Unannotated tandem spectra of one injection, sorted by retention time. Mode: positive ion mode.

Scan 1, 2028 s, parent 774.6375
445.303 8
482.216 15
492.165 17
504.425 17
505.482 9
510.261 100
591.210 32
619.169 9
632.327 51
633.395 36
666.886 8
713.365 19
714.267 33
731.061 8

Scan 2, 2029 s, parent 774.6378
281.039 13
310.984 11
482.009 16
492.436 15
504.196 41
510.373 100
591.323 36
631.529 19
632.344 31
633.292 37
674.238 11
713.551 10
714.402 63
717.302 11

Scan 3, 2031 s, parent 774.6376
385.271 12
390.084 15
482.305 19
508.087 13
509.849 27
510.405 100
591.389 40
631.244 15
632.407 56
633.288 34
714.058 63
714.845 18
731.433 42
755.304 19

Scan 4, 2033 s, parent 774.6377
236.956 12
389.894 11
492.007 9
504.151 10
510.266 100
591.420 12
609.239 6
632.521 16
633.399 8
675.073 5
714.104 47
714.792 7
731.310 16
755.706 12

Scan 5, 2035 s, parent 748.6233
478.445 9
492.204 13
510.183 100
524.491 5
565.389 19
605.835 7
606.363 44
607.338 16
729.510 5

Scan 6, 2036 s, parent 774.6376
390.032 19
477.930 5
492.287 12
504.093 26
508.317 12
510.231 100
532.528 9
536.374 7
591.231 28
632.332 25
633.434 18
714.094 49
731.319 9
755.644 6

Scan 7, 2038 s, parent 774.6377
370.743 5
390.126 14
492.096 11
504.104 16
510.334 100
591.340 22
632.353 54
633.388 14
710.130 5
713.063 7
714.183 25
715.001 15
756.398 15
757.067 6

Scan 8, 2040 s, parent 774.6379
237.235 11
492.318 5
504.300 20
505.435 7
510.165 100
591.173 21
632.245 46
633.258 20
645.476 11
713.894 5
714.409 19
728.155 6
731.064 11
755.446 6

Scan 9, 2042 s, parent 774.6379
390.217 20
492.300 11
504.378 26
505.563 10
509.665 24
510.333 100
591.240 29
631.760 15
632.400 46
633.380 41
654.253 14
714.226 32
727.233 11
741.222 10

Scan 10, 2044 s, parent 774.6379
236.952 16
268.093 8
354.944 10
390.080 10
509.703 13
510.345 100
591.234 42
632.063 42
632.633 21
633.263 17
713.173 10
714.331 31
731.327 11
738.498 10

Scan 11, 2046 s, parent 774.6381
237.057 7
389.991 13
482.346 6
504.262 18
510.335 100
591.551 7
631.656 7
632.358 44
633.323 18
656.332 6
714.072 15
715.307 6
731.629 14
757.054 8

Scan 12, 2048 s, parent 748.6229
364.302 7
478.244 11
510.242 75
513.913 4
564.814 5
565.432 8
605.452 19
606.289 100
607.242 34
730.402 11

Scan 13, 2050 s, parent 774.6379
370.905 24
390.017 34
460.769 15
504.423 25
510.315 80
518.678 14
591.286 35
632.314 89
633.323 100
692.317 22
714.190 39
729.481 18
731.395 44
756.383 31

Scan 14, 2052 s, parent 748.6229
364.201 20
478.286 10
510.192 81
565.200 14
605.209 7
606.281 100
607.301 26
729.850 14
730.562 6

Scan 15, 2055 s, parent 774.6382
236.864 7
311.163 8
368.796 8
510.455 35
518.612 9
532.156 7
591.269 35
632.243 54
633.289 100
657.647 14
674.035 11
714.287 16
731.345 24
738.900 13

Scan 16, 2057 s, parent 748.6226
364.064 7
385.215 6
478.161 6
510.254 35
565.332 8
605.261 13
606.228 100
607.179 21
607.760 8
648.482 6
703.184 6
730.406 25

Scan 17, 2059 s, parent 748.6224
356.127 5
364.109 33
432.751 4
437.728 5
490.841 5
492.089 9
510.294 35
565.337 5
605.287 16
606.295 100
607.343 54
729.436 5
730.109 12
730.740 12

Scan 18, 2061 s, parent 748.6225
364.214 26
431.197 8
478.266 8
490.975 7
510.376 38
565.323 8
604.622 8
605.412 11
606.300 100
607.262 36
607.780 10
630.483 9
729.915 13
730.418 20

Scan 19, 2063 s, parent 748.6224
364.033 19
385.235 4
417.084 8
491.081 5
510.243 25
592.018 5
605.271 11
606.240 100
606.882 13
607.479 62
630.199 6
696.705 4
712.411 6
730.343 19

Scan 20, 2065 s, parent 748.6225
364.233 13
385.129 9
418.921 5
431.834 7
510.273 23
564.568 5
565.363 9
592.249 5
605.363 25
606.300 100
607.380 52
649.168 8
702.319 5
730.422 20

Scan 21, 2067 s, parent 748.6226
364.071 34
385.198 26
432.837 13
478.058 16
510.336 73
565.158 13
605.371 13
606.351 97
607.376 100
648.055 12
649.099 12
727.677 13
729.375 13
730.155 29

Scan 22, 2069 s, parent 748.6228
345.366 6
364.175 33
369.215 5
384.889 9
415.878 7
478.026 8
510.323 34
605.434 6
606.360 100
607.384 90
712.891 9
716.649 8
730.176 32
730.745 11

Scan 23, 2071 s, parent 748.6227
266.083 24
356.828 15
364.172 63
510.302 56
565.346 47
605.194 11
606.306 99
607.375 100
682.248 13
703.330 13
705.174 15
714.489 19
729.840 18
730.579 66

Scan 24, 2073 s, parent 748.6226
364.149 46
510.271 29
564.528 5
606.498 42
607.412 100
649.201 7
650.949 6
682.042 14
699.239 9
703.319 6
714.486 10
729.541 15
730.146 22
730.694 23

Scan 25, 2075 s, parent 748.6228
359.097 8
364.154 40
385.174 21
416.736 5
510.272 25
519.409 6
547.709 5
605.708 7
606.259 12
607.429 100
631.145 8
682.100 10
702.583 5
730.288 15

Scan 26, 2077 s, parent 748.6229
311.155 8
364.244 21
385.115 20
429.699 5
430.728 14
510.291 24
513.885 5
563.334 8
606.404 32
607.367 100
650.491 11
684.984 9
730.125 33
730.859 11

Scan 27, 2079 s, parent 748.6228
364.101 63
417.092 12
465.112 9
490.876 8
491.989 12
510.137 29
565.431 8
605.400 23
606.295 13
607.219 100
613.099 9
649.126 8
660.052 15
730.364 50

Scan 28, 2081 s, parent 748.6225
266.335 20
357.052 9
359.365 9
364.132 80
385.311 31
418.948 10
434.211 17
491.910 20
492.882 10
510.275 51
606.565 25
607.267 100
650.578 41
730.373 74

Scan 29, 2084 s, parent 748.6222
251.294 14
266.095 25
356.041 14
364.181 60
385.066 34
510.256 38
605.441 22
607.279 100
649.129 29
682.131 14
699.405 14
714.551 14
730.548 16
731.157 22

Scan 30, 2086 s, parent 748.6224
356.749 16
364.267 28
385.171 25
426.134 12
431.773 23
489.823 11
510.227 63
515.258 29
565.444 13
607.274 100
714.674 14
730.364 65
730.867 37
740.040 14

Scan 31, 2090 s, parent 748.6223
355.027 11
364.210 42
382.363 13
385.077 14
402.788 16
431.133 13
505.041 12
510.326 40
607.359 48
649.444 16
650.448 15
712.814 24
729.878 11
730.550 100

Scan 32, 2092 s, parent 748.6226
364.119 100
428.962 20
430.811 29
490.799 59
510.324 27
514.306 19
563.038 23
564.833 29
565.456 19
607.441 76
618.679 40
619.825 41
730.477 58
737.448 43

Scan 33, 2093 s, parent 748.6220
359.049 7
364.196 60
400.285 8
478.297 8
607.335 100
614.780 10
619.175 13
631.366 14
649.213 10
650.621 9
682.050 11
729.546 8
730.367 25
730.984 19

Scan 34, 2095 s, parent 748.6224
356.913 16
358.868 8
363.879 45
384.963 25
409.055 8
421.215 10
566.415 14
568.363 9
607.366 100
639.255 18
691.365 8
717.025 9
730.130 32
730.871 10

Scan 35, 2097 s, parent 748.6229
385.130 7
390.885 10
403.277 10
510.371 9
606.291 7
607.249 100
618.391 9
640.578 13
645.331 18
650.532 11
682.795 9
685.000 5
727.583 5
730.496 23

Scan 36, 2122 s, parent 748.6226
364.186 68
398.123 9
432.860 13
492.655 14
546.545 8
576.961 8
592.962 10
605.377 9
607.532 29
636.623 8
649.034 42
703.251 17
712.601 20
730.455 100

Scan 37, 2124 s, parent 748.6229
364.153 100
426.486 15
490.887 9
558.138 7
582.448 10
607.352 46
624.223 9
628.792 7
630.910 15
682.224 27
687.445 9
703.701 6
714.707 6
730.538 46

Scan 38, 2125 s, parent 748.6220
302.290 19
357.033 16
364.149 71
385.245 26
428.788 12
491.965 28
510.412 38
537.138 17
607.371 93
648.696 22
649.441 13
714.595 25
730.047 42
730.561 100

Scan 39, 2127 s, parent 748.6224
364.257 100
385.069 21
390.054 9
429.867 11
432.038 22
490.112 12
492.790 22
563.383 18
607.286 83
681.946 16
712.579 27
715.889 9
730.215 30
730.880 10

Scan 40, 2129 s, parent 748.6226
266.212 11
319.125 8
364.128 66
385.218 17
454.118 7
607.442 100
618.097 11
622.444 8
648.295 8
649.372 9
671.456 10
682.151 18
685.711 7
730.347 52

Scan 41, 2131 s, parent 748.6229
266.215 8
358.035 7
364.194 41
385.298 18
390.127 12
431.954 8
510.371 11
607.311 100
699.793 8
702.283 7
715.551 5
728.196 6
729.821 15
730.653 63

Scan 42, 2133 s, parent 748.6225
317.049 6
357.032 12
358.878 6
364.194 40
368.197 9
468.040 8
490.745 10
607.305 100
638.465 11
685.635 9
689.381 8
704.590 17
729.506 18
730.441 63

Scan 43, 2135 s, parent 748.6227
266.115 20
357.013 24
364.039 71
385.269 37
401.453 18
416.871 11
605.461 22
606.665 25
607.259 100
649.136 18
682.059 17
699.033 14
716.028 15
730.224 82

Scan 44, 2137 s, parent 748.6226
266.122 20
342.770 7
364.013 46
385.200 11
390.124 10
416.033 8
430.033 7
510.142 7
555.283 8
607.312 100
632.465 9
652.038 7
681.947 8
730.255 65

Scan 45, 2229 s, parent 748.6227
265.942 4
364.122 30
472.537 6
491.887 6
607.225 100
607.774 5
649.319 6
714.586 6
730.248 13
730.905 13

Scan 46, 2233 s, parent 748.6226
364.033 29
430.745 5
537.232 4
605.338 6
606.534 5
607.345 100
649.185 8
681.839 5
711.464 7
730.223 19
730.804 7

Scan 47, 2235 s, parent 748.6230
364.126 33
385.056 11
428.952 5
478.407 8
531.292 5
537.267 9
606.498 5
607.329 100
649.210 8
685.523 6
699.882 8
700.405 6
730.253 6
731.145 10

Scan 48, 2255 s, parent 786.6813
606.293 11
624.218 100
624.750 7
644.545 4
645.246 43

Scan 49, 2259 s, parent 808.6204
322.214 20
389.138 21
392.135 26
417.105 9
420.117 100
790.292 12

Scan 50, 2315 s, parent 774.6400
236.907 11
370.862 14
390.266 6
444.799 5
478.318 21
518.376 5
534.117 4
633.239 100
633.861 8
656.416 21
657.649 8
751.194 6
755.543 20
756.601 16

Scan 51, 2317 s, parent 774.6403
237.176 6
283.296 5
369.205 7
370.756 11
389.882 10
506.293 5
534.230 7
536.282 6
633.246 100
656.484 15
657.547 7
667.575 6
755.659 9
756.354 31

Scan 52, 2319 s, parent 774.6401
370.817 7
390.169 7
478.410 10
502.684 6
605.190 4
632.539 4
633.226 100
656.446 14
728.295 4
755.670 10
756.364 7

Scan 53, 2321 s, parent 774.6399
251.240 8
280.918 7
370.816 7
478.160 16
502.537 5
515.825 6
633.259 100
656.462 7
657.601 5
729.095 5
739.094 4
755.471 18
756.506 10

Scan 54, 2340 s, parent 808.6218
350.285 10
361.105 11
420.054 5
448.136 100
790.315 11

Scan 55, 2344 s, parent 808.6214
350.229 13
361.033 11
448.181 100
790.325 7

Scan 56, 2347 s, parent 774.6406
284.793 6
294.861 5
295.808 5
369.050 5
390.254 12
444.679 13
495.375 6
633.247 100
656.321 19
656.958 4
657.473 25
727.762 5
755.531 13
756.289 69

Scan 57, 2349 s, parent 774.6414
326.869 15
354.764 11
363.082 12
444.755 15
524.258 26
562.879 12
633.408 100
645.568 17
656.509 61
657.301 26
728.049 11
755.297 17
756.378 36
757.371 22

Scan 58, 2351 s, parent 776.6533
340.906 26
354.998 21
369.377 21
385.057 40
428.723 25
444.700 23
502.866 18
538.548 17
591.386 100
635.313 60
732.702 20
740.008 28
758.017 47
758.666 21

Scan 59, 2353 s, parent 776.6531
294.692 14
370.881 17
390.003 31
392.132 54
429.085 22
444.991 17
591.374 40
635.389 38
697.091 21
697.702 14
733.297 30
740.506 27
758.238 100
759.423 25

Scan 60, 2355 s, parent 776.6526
392.282 100
445.737 28
463.116 28
472.539 22
502.539 31
518.736 47
539.956 21
591.192 79
601.198 22
635.411 25
733.477 52
740.120 80
740.970 29
758.448 45

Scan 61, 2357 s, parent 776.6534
390.925 20
392.230 100
428.955 20
502.920 25
518.872 25
538.279 41
543.907 24
591.378 70
635.436 27
698.336 20
730.461 49
740.233 39
757.423 62
758.530 63

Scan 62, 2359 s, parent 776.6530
281.027 58
322.861 16
355.008 36
369.173 21
390.226 24
392.192 100
428.837 45
590.870 24
591.407 60
635.162 36
695.610 18
733.304 67
757.286 20
758.354 35

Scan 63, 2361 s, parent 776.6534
369.292 18
370.688 20
390.115 11
392.120 70
538.174 14
591.211 100
593.842 22
635.383 36
659.399 15
716.520 11
730.472 28
740.147 41
758.356 74
776.659 21

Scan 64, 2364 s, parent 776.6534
281.065 54
294.223 20
296.966 18
389.957 22
392.095 100
488.547 15
502.921 58
591.370 78
634.804 17
726.625 12
730.249 25
733.418 21
757.483 16
758.438 61

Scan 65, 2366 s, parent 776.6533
266.902 17
280.861 14
294.229 30
364.116 14
370.848 41
392.097 100
392.871 19
428.991 23
431.469 14
442.282 17
538.617 15
591.410 89
729.819 29
740.720 33

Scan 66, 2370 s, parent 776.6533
292.281 15
372.037 14
392.096 100
393.466 17
538.399 83
591.306 63
606.525 13
635.266 36
651.048 15
676.459 14
684.861 15
729.801 19
733.390 27
758.532 92

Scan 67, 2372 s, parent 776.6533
251.875 20
280.925 19
298.698 26
372.840 19
390.295 20
392.089 89
459.080 22
502.485 41
520.256 24
538.318 42
591.243 100
707.621 21
733.255 34
734.176 29

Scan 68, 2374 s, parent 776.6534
281.142 48
282.065 39
392.202 52
520.613 25
538.318 82
546.946 24
590.740 47
591.379 100
635.478 32
729.939 50
733.222 43
740.566 61
757.868 24
758.476 43

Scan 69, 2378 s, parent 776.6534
237.267 26
280.966 36
385.121 20
390.061 27
392.284 100
502.806 42
518.572 21
538.312 54
591.341 84
635.170 21
730.223 45
733.238 24
740.511 24
758.333 49

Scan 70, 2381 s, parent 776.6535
281.061 49
389.973 44
392.209 98
502.333 23
538.292 72
591.276 47
593.411 24
635.383 24
676.119 27
719.426 41
730.242 100
733.238 25
740.530 40
758.384 27

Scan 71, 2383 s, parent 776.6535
385.167 31
390.021 25
392.097 34
498.372 21
502.935 38
518.994 20
534.538 20
538.291 100
591.388 39
593.405 23
634.870 23
640.985 27
675.374 19
729.953 82

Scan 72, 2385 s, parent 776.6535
294.228 30
340.830 35
385.024 85
391.912 50
392.419 34
478.289 51
502.695 44
538.469 78
591.446 100
635.404 33
687.987 35
729.341 35
730.165 69
740.371 29

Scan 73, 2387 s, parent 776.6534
281.158 27
370.825 30
385.203 19
392.256 100
428.750 16
502.672 22
520.204 18
536.152 19
538.308 60
591.452 55
676.161 25
676.982 20
757.462 31
758.540 45

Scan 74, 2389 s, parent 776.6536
355.009 24
390.201 67
392.204 97
502.547 31
538.383 100
591.562 55
635.281 30
658.298 25
713.083 28
722.950 35
728.172 24
730.742 47
740.511 58
757.861 39

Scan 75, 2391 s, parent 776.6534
280.715 30
385.287 25
387.847 20
392.204 73
444.874 23
478.192 27
538.288 100
591.320 36
730.000 60
730.641 25
740.393 26
741.253 26
758.256 20
759.156 19

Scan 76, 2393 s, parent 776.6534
389.888 19
392.189 100
428.785 28
502.767 30
538.196 93
591.206 49
593.115 25
602.419 16
635.166 18
658.168 19
729.475 34
733.333 20
744.365 21
759.030 19

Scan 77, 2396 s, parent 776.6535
385.091 21
392.368 25
428.842 31
444.708 21
502.909 37
524.249 23
538.270 100
546.017 27
591.341 60
593.333 26
668.807 20
675.333 24
740.243 44
758.062 28

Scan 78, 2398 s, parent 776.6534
264.936 23
392.247 71
478.255 35
502.942 24
538.118 47
591.309 70
592.777 35
593.501 13
689.369 12
716.618 14
729.983 28
730.720 23
758.114 100
759.020 36

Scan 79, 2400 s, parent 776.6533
280.946 48
354.910 27
392.210 71
414.315 30
429.038 40
502.591 41
538.260 51
591.251 100
676.909 46
730.313 27
739.896 41
752.393 30
757.534 26
758.605 82

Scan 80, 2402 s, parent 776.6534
294.312 34
371.000 26
390.169 29
392.173 40
502.772 37
524.050 29
538.283 100
591.343 83
593.356 45
658.308 47
714.830 46
733.000 24
747.442 26
757.418 67

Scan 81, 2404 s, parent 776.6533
390.341 25
392.037 54
428.742 19
434.450 19
475.409 28
478.002 24
501.980 24
519.999 17
538.278 100
591.350 94
658.417 39
676.637 43
740.039 16
758.300 71

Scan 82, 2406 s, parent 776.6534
280.789 15
392.108 53
478.249 13
519.246 24
524.226 24
538.289 35
591.237 45
593.201 26
659.513 17
692.176 14
740.183 18
744.265 19
746.412 13
758.284 100

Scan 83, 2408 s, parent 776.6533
281.028 47
354.959 29
392.142 100
428.876 27
488.409 25
524.094 70
537.819 28
538.580 45
591.235 81
593.296 55
659.049 37
730.249 24
745.093 35
758.414 27

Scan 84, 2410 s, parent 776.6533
280.972 55
370.843 33
390.218 76
392.097 96
494.219 27
502.757 67
524.018 52
538.500 46
591.389 70
740.285 23
741.163 35
755.291 30
757.674 23
758.219 100

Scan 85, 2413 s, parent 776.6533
281.029 47
292.156 25
385.283 72
390.082 16
392.098 100
444.697 34
520.370 14
538.270 40
591.365 35
630.278 14
658.887 40
690.501 18
733.621 13
757.886 25

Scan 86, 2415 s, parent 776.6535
354.915 26
370.800 26
390.472 32
392.207 100
445.912 29
504.468 19
538.485 56
590.767 21
591.377 47
635.206 47
712.859 35
740.115 22
758.340 54
759.094 20

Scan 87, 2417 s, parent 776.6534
281.004 21
340.843 17
374.650 29
384.726 30
387.361 17
390.222 42
392.079 69
524.056 23
591.387 100
631.003 18
635.375 30
665.294 22
740.399 63
758.515 19

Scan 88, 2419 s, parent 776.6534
280.841 27
294.147 52
340.937 24
355.014 33
370.900 35
385.221 28
390.129 40
392.070 67
538.044 25
591.274 61
731.287 24
740.811 37
758.474 100
759.173 54

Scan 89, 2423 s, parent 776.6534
294.011 15
385.015 19
392.078 24
538.396 34
578.133 15
591.251 49
635.332 29
671.576 22
677.614 19
712.706 15
730.874 20
740.107 25
740.612 26
758.632 100

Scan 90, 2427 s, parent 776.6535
370.881 18
372.875 22
385.245 49
390.405 27
392.252 100
503.096 45
546.258 37
591.560 38
635.208 29
677.045 25
718.493 45
739.790 26
743.173 32
758.419 61

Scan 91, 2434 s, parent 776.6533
281.315 21
286.836 19
340.904 25
392.279 68
419.080 22
495.323 19
590.143 21
591.292 100
641.494 23
676.787 28
689.288 25
740.604 30
758.382 26
759.261 19

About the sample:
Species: Homo sapiens
Preparation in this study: Lipid extraction from cultured fibroblasts; lipidomics by LC-MS.
Run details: material: fibroblast cells; treatment: mock infection
Data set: MetaboLights MTBLS652 - GNPS Infection-Induced Peroxisome Biogenesis Is a Metabolic Strategy for Herpesvirus Replication
